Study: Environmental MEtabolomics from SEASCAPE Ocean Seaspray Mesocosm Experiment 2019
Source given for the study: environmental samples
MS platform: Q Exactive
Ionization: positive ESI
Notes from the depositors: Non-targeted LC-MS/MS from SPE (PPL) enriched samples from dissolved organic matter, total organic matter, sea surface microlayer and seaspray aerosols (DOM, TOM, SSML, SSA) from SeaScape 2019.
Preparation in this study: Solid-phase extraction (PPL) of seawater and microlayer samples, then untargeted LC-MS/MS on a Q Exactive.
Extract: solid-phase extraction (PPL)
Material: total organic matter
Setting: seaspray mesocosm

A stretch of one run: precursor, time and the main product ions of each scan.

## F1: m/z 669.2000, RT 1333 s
<mzs>95.0853 144.1018 162.1128 209.1647 236.1489 237.1528 308.2787 414.3113 428.3454 429.3490 430.3241 440.3435 444.3409 446.3463 447.3534 458.3468 459.3598 460.3707 494.1607 495.1552 496.1615 521.1489 522.0671 522.1301 523.1586 554.1744 594.1725 609.2077</mzs>
<intensities>29 141 50 29 612 99 29 28 62 46 51 64 49 284 126 145 49 36 30 241 71 80 80 1000 51 54 57 68</intensities>

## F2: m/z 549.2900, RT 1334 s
<mzs>433.1982 434.1936 434.2491 435.2539 436.2570 437.2600 447.2163 448.2170 448.2637 461.2321 462.2372 463.2427 475.2502 489.2666 490.2713 506.2665 517.2587 518.2623 520.2437 521.2928 522.2949 523.2975 534.2601 535.2642 549.2852</mzs>
<intensities>22 7 24 149 51 7 78 27 7 39 27 9 6 15 6 8 39 17 50 229 97 17 10 5 1000</intensities>

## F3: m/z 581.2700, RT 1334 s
<mzs>422.2460 423.2488 453.2321 454.2255 462.2424 463.2489 477.2683 479.2823 490.2404 494.2362 503.2440 504.2474 505.1885 505.2510 507.2425 509.2810 535.2831 536.2880 537.1758 537.2095 537.2771 549.2762 553.2886</mzs>
<intensities>30 47 20 49 27 34 40 27 23 42 91 116 67 1000 29 89 42 32 28 43 581 156 120</intensities>

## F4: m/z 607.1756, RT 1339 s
<mzs>86.8766 86.8892 88.9219 102.1127 131.8530 186.8948 233.7388 242.9343 250.1143 321.8022 360.2072 481.1572 491.1398 494.1676 509.1364 512.7012 520.1696 521.1919 536.1436 537.0642 537.1458 548.1645 548.2740 551.1652 552.1714 554.5505 565.1804 580.1916</mzs>
<intensities>45 37 38 41 42 44 47 44 40 47 41 65 88 96 258 64 164 112 195 100 1000 406 330 93 69 48 317 358</intensities>

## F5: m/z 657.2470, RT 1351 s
<mzs>144.1017 162.1134 236.1488 237.1533 270.9935 377.4416 405.2668 417.3501 428.3351 429.3475 432.3411 433.0278 446.3468 447.3506 449.6895 460.3644 493.1920 501.4234 519.2090 520.1769 537.2179 543.2510 547.2057 551.2321 579.2352 607.2325 629.5184 645.5671</mzs>
<intensities>161 61 1000 101 39 41 40 39 254 69 45 47 708 246 40 41 114 46 135 75 66 69 82 67 791 381 43 42</intensities>

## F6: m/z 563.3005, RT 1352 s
<mzs>407.2224 421.2386 422.2465 433.2089 433.2535 434.2490 435.2537 436.2575 447.2173 448.2273 448.2728 449.2823 461.2350 462.2403 463.2230 475.2108 476.2185 477.2279 489.2398 504.2544 507.2926 508.2811 517.2579 518.2619 521.2687 534.2781 535.3228 536.3254</mzs>
<intensities>568 576 566 87 83 150 807 238 379 92 103 96 321 186 105 205 368 549 119 130 152 162 230 124 165 163 1000 438</intensities>

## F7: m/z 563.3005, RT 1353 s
<mzs>133.1023 282.2818 407.2298 421.2439 422.2553 433.1997 434.2481 435.2076 435.2542 436.2568 447.2288 448.2295 448.2733 461.2339 462.2392 474.2520 474.3755 477.2418 489.2804 507.2769 517.2764 518.2795 520.2957 534.2810 535.3239 536.3266 548.2969 558.9301</mzs>
<intensities>50 60 52 46 51 114 100 41 647 145 341 53 56 278 134 36 34 60 82 149 229 94 40 209 1000 281 45 28</intensities>

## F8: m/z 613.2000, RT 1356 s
<mzs>91.0571 167.0555 239.0961 240.0959 241.0940 285.0111 286.0119 287.0090 299.0640 300.0653 301.0620 357.0706 422.0024 469.1254 470.1291 483.1510 484.1479 496.1575 497.1581 498.1580 499.1832 512.1941 512.8740 553.1985 556.1846 570.2024 584.1855 585.2274</mzs>
<intensities>518 220 161 139 151 139 164 175 176 188 170 120 161 305 468 174 302 252 807 1000 510 141 107 211 140 141 274 597</intensities>

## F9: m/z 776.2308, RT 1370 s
<mzs>69.9661 91.0571 133.0395 149.0443 167.0547 184.0734 223.0626 225.0414 227.0215 246.1764 268.9790 281.0504 285.0096 286.9885 299.0613 303.0210 343.0005 344.9805 355.0692 359.0279 373.0857 376.7798 451.6929 490.0181</mzs>
<intensities>55 656 57 154 292 349 292 269 78 61 190 105 626 148 1000 313 90 58 588 711 108 73 73 70</intensities>

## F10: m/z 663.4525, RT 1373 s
<mzs>307.1108 327.0781 383.1402 439.2028 495.2654 551.3270</mzs>
<intensities>26 46 246 721 1000 48</intensities>

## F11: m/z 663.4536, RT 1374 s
<mzs>327.0784 383.1404 422.2712 439.2030 495.2657 551.3276</mzs>
<intensities>47 260 23 730 1000 64</intensities>

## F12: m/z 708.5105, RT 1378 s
<mzs>144.1017 236.1488 327.0803 328.0847 383.1393 439.2029 454.3513 472.3622 495.1752 495.2050 495.2655 551.3281</mzs>
<intensities>29 161 23 21 69 369 43 105 45 64 1000 194</intensities>

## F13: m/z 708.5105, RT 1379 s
<mzs>144.1019 236.1489 383.1405 439.2022 440.2102 454.3535 472.3632 474.3906 495.1756 495.2058 495.2655 551.3444 607.4102 677.2690 678.2477</mzs>
<intensities>38 241 65 344 22 47 133 21 49 64 1000 188 28 31 24</intensities>

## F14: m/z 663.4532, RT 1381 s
<mzs>327.0777 383.1408 439.2033 495.2660 551.3279</mzs>
<intensities>43 246 762 1000 58</intensities>

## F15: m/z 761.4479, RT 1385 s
<mzs>75.0803 75.8818 108.9382 115.8976 119.0415 144.1025 154.8725 184.0731 185.0770 203.7598 220.2709 230.9943 236.1490 244.1719 249.0044 281.0222 285.2427 308.8900 325.2357 392.7737 453.2850 482.3988 496.3765 497.7871 499.3908 500.3969 501.4095 535.4336</mzs>
<intensities>58 59 62 58 61 121 58 412 64 65 61 128 1000 62 104 69 262 59 665 59 81 137 156 62 68 317 113 532</intensities>

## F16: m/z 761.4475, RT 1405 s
<mzs>115.0369 126.9269 169.0482 184.0734 201.8019 230.9945 236.1490 245.2293 246.7950 249.0063 265.2281 285.2428 307.2269 323.0446 325.2347 341.0544 408.1301 456.7175 474.3861 500.4069 502.4233 535.4509 595.1635 656.8959</mzs>
<intensities>65 56 58 471 54 164 476 56 57 139 77 420 85 61 1000 99 59 54 89 67 66 699 56 57</intensities>

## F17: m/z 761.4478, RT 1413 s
<mzs>51.9068 66.0076 80.9124 91.0350 125.0004 141.8737 152.9747 162.1107 183.8925 184.0733 206.7871 230.9945 236.1488 249.0058 285.2430 325.2353 330.9875 341.0536 351.7249 397.1782 494.1281 496.9169 535.4504 565.9138</mzs>
<intensities>52 46 46 52 53 56 50 48 51 469 51 165 234 139 324 1000 65 74 53 50 51 53 566 63</intensities>

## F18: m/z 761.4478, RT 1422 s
<mzs>51.9512 52.0070 53.0488 55.9391 64.0674 79.9960 86.0967 90.8672 120.1304 149.0208 184.0737 193.0248 230.9943 236.1497 237.0190 244.1107 249.0047 280.1677 285.2422 307.2272 324.1925 325.2347 335.2914 367.3558 445.0898 462.3639 535.4506 693.5213</mzs>
<intensities>59 51 57 48 62 52 100 56 61 69 391 72 155 139 74 59 121 72 425 141 78 1000 62 73 84 69 723 71</intensities>

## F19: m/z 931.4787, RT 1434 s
<mzs>84.9443 91.9549 107.9864 118.0551 179.9249 212.8051 242.1596 265.9292 291.3528 334.2511 494.1660 496.2471 500.7068 506.1252 506.4925 520.0695 520.1309 521.0725 521.1343 522.1509 592.1741 593.1797 594.1892 595.1929 653.2119 654.2116 874.9164 880.7173</mzs>
<intensities>46 50 45 53 48 48 47 50 47 48 171 49 49 52 54 101 1000 76 919 54 73 139 504 66 195 277 47 53</intensities>

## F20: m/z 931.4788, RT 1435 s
<mzs>69.0796 93.9948 110.1153 146.0808 163.8762 185.0194 187.7861 283.6996 341.0582 367.4040 386.6935 478.1027 494.1534 520.0671 520.1475 521.0752 521.1355 537.1844 553.1779 579.1564 592.1704 593.1837 594.1892 621.1753 653.2097 654.2162 662.2224 784.1456</mzs>
<intensities>78 49 52 49 49 47 56 49 51 50 48 48 240 118 1000 90 990 55 66 44 101 151 458 64 206 237 50 48</intensities>

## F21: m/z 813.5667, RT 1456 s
<mzs>447.2266 461.2342 507.2747 534.1973 534.2789 535.1680 535.2057 535.2861</mzs>
<intensities>23 71 76 36 338 52 108 1000</intensities>

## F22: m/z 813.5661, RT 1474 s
<mzs>447.2190 461.2332 462.2498 507.2755 534.1991 534.2788 535.1684 535.2061 535.2862 535.3700</mzs>
<intensities>38 68 21 78 31 308 47 112 1000 30</intensities>

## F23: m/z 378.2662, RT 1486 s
<mzs>140.0374</mzs>
<intensities>1000</intensities>

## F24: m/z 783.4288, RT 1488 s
<mzs>184.0730 198.9639 270.9854 273.1796 274.1812 288.9960 329.0270 330.0309 453.2810 555.2198 556.2228 783.4268</mzs>
<intensities>74 29 334 202 28 71 350 32 50 1000 194 85</intensities>

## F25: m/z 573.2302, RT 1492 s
<mzs>168.9538 198.9651 228.9755 270.9856 288.9969 317.7507 345.0215 347.2701 414.2436 467.2864 555.1134</mzs>
<intensities>38 115 36 1000 64 28 178 23 20 21 21</intensities>

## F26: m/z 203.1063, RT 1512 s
<mzs>72.0086 105.0695 119.0853 131.0850 133.0642 133.1011 137.0820 143.0853 144.0929 147.0807 147.1166 157.0642 157.1015 159.0801 159.1162 161.0586 161.0959 175.0744 175.0859 175.1115 175.1477 185.0588 185.0960 203.1049</mzs>
<intensities>23 29 75 41 55 91 24 73 33 99 67 42 128 28 68 41 529 135 36 235 27 51 104 1000</intensities>

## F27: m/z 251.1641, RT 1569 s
<mzs>105.0700 107.0855 131.0857 133.1012 135.0801 139.0390 145.1013 149.0231 149.0963 167.0848 173.0966 173.1322 177.0905 191.0695 191.1068 191.1434 193.0503 193.0846 195.1013 205.1223 206.0995 209.1319 219.1382 223.1111 224.0913 233.1170 233.1531 251.1622</mzs>
<intensities>95 136 140 93 138 161 94 99 113 135 101 120 143 103 233 109 113 92 1000 228 112 122 174 134 104 140 152 816</intensities>

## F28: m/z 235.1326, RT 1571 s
<mzs>96.9048 105.0333 105.0700 119.0853 123.0799 133.1012 147.0805 147.1166 149.0233 151.0750 157.1014 161.0592 161.0962 161.1324 175.0753 175.1115 175.1482 179.1066 189.0914 189.1269 193.0853 193.1218 196.0150 207.1007 207.1365 217.0853 217.1231 217.1604</mzs>
<intensities>161 257 159 273 265 461 498 356 1000 370 222 334 491 508 573 517 307 949 583 594 359 787 158 298 248 257 303 205</intensities>

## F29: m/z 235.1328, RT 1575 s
<mzs>93.0700 119.0854 133.1011 135.0808 145.1006 147.0808 147.1164 149.0237 151.0749 161.0599 161.0966 161.1327 165.0914 170.0529 171.1169 175.0752 175.1113 175.1480 177.0920 179.0705 179.1068 189.0910 189.1275 193.1222 207.1010 207.1172 217.0854 217.1227</mzs>
<intensities>195 485 363 237 288 546 327 1000 641 361 834 436 265 227 390 517 757 333 190 254 862 615 914 862 345 197 334 527</intensities>

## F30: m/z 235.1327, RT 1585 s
<mzs>81.0700 109.1008 119.0853 131.0855 133.1012 147.0801 147.1162 149.0234 151.0746 161.0589 161.0958 161.1324 163.1109 171.1164 175.0752 175.1123 175.1484 179.0703 179.1062 189.0901 189.1277 193.0853 193.1225 203.1067 207.1164 217.0848 217.1220 235.1293</mzs>
<intensities>66 66 125 101 146 184 166 499 162 168 173 202 66 152 193 273 136 110 293 218 296 170 384 66 103 182 134 1000</intensities>

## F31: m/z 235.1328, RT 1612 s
<mzs>93.0702 119.0861 133.0649 133.1017 143.0858 147.0811 147.1174 149.0230 151.0754 161.0600 161.0970 161.1332 171.1167 175.0758 175.1114 175.1495 179.0712 179.1063 189.0918 189.1275 193.0862 193.1227 207.0824 207.1015 207.1175 217.1227 217.1613 235.1343</mzs>
<intensities>107 209 109 145 103 189 74 380 142 74 181 131 133 255 316 123 86 359 150 324 99 330 86 126 96 252 75 1000</intensities>
